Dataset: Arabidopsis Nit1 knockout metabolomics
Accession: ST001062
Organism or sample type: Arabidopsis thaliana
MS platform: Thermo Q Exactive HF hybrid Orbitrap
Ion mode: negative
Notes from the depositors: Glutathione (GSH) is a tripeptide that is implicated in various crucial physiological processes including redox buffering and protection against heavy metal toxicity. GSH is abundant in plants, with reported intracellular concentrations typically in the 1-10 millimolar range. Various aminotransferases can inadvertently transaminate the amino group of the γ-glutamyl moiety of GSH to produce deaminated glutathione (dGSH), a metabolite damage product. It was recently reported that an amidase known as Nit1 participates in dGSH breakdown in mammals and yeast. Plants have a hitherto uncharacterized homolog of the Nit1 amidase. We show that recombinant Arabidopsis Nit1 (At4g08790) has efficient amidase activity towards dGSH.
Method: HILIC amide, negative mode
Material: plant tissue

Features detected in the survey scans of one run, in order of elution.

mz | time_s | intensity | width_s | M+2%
336.8590 | 1 | 1.1e6 | 2 | -
126.8799 | 1 | 2.8e5 | 2 | -
116.9274 | 8 | 2.8e5 | 5 | -
160.8411 | 8 | 2.2e6 | 2 | -
116.9274 | 9 | 2.6e5 | 1 | -
146.9649 | 12 | 9.1e5 | 8 | -
119.9458 | 12 | 4.7e5 | 10 | -
92.9268 | 13 | 2.5e5 | 3 | -
128.9584 | 13 | 2.4e5 | 3 | -
119.9458 | 16 | 5.7e5 | 4 | -
160.8411 | 18 | 1.8e6 | 5 | -
146.9376 | 18 | 7.4e5 | 6 | -
132.8668 | 18 | 5.4e5 | 6 | -
146.9649 | 21 | 1.2e6 | 9 | -
119.9458 | 21 | 5.7e5 | 6 | -
116.9274 | 21 | 4.0e5 | 14 | -
115.9195 | 22 | 3.7e5 | 13 | -
144.9224 | 23 | 3.5e5 | 18 | -
100.9324 | 23 | 1.2e6 | 18 | -
146.9376 | 24 | 5.8e5 | 11 | -
132.8667 | 24 | 5.0e5 | 8 | -
91.0024 | 24 | 1.4e6 | 2 | -
128.9584 | 25 | 2.5e5 | 6 | -
91.0024 | 26 | 1.6e6 | 37 | -
116.9274 | 26 | 5.8e5 | 3 | -
119.9458 | 28 | 6.0e5 | 7 | -
128.9584 | 28 | 2.5e5 | 3 | -
195.8103 | 30 | 1.2e6 | 61 | -
257.8192 | 30 | 1.1e6 | 54 | -
162.9390 | 30 | 3.4e5 | 36 | -
197.8074 | 30 | 1.5e6 | 61 | -
146.9649 | 30 | 1.1e6 | 20 | -
255.8222 | 30 | 1.1e6 | 56 | -
259.8162 | 30 | 3.7e5 | 55 | -
128.9584 | 30 | 2.6e5 | 4 | -
116.9274 | 32 | 8.2e5 | 6 | -
116.9274 | 34 | 8.9e5 | 4 | -
132.8667 | 34 | 4.0e5 | 3 | -
144.9224 | 35 | 7.9e5 | 34 | -
100.9324 | 36 | 2.4e6 | 12 | -
